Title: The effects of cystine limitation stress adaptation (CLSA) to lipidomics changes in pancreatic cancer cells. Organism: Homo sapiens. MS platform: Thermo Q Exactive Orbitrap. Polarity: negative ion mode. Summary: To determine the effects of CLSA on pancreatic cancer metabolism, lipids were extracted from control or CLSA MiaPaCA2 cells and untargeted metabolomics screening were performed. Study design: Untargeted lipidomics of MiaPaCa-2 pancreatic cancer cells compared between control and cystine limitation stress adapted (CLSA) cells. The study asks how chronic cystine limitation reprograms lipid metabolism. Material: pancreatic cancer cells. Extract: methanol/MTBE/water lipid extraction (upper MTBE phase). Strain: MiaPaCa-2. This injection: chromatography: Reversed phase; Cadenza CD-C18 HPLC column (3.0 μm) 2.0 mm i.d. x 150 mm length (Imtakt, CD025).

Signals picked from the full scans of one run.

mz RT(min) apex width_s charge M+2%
461.2033 4.11 1.9e5 26 - -
474.8795 4.11 1.7e5 28 - -
387.2027 4.11 1.5e5 29 - -
285.0981 4.11 1.5e5 26 - -
401.1821 4.11 1.4e5 33 - -
291.1451 4.11 1.4e5 29 - -
505.2289 4.11 1.4e5 29 - -
309.1465 4.11 1.4e5 20 - -
421.2085 4.11 1.3e5 23 - -
477.1980 4.11 1.3e5 23 - -
481.2292 4.11 1.3e5 23 - -
459.2239 4.11 1.3e5 34 - -
396.1515 4.11 1.3e5 23 - -
461.2394 4.11 1.3e5 20 - -
445.2083 4.11 1.3e5 26 - -
375.2027 4.11 1.2e5 23 - -
290.1328 4.11 1.2e5 20 - -
553.2495 4.11 1.2e5 45 - -
283.1915 4.11 1.2e5 23 - -
313.1295 4.11 1.2e5 25 - -
365.1819 4.11 1.2e5 23 - -
274.1013 4.11 1.2e5 20 - -
378.9187 4.11 1.2e5 20 - -
321.1556 4.11 1.2e5 23 - -
231.0513 4.11 1.1e5 26 - -
241.0721 4.11 1.1e5 30 - -
185.1190 4.11 1.1e5 14 - -
554.2478 4.11 1.1e5 18 - -
287.1501 4.11 1.0e5 30 - -
254.9392 4.11 1.0e5 20 - -
306.1278 4.11 1.0e5 20 - -
223.0204 4.11 9.8e4 34 - -
422.1670 4.11 9.6e4 26 - -
371.1715 4.11 9.5e4 20 - -
517.2651 4.11 9.4e4 18 - -
315.1816 4.11 9.1e4 20 - -
519.2076 4.11 8.9e4 33 - -
315.2181 4.11 8.9e4 27 - -
348.1299 4.11 8.8e4 26 - -
289.1658 4.11 5.5e4 38 - -
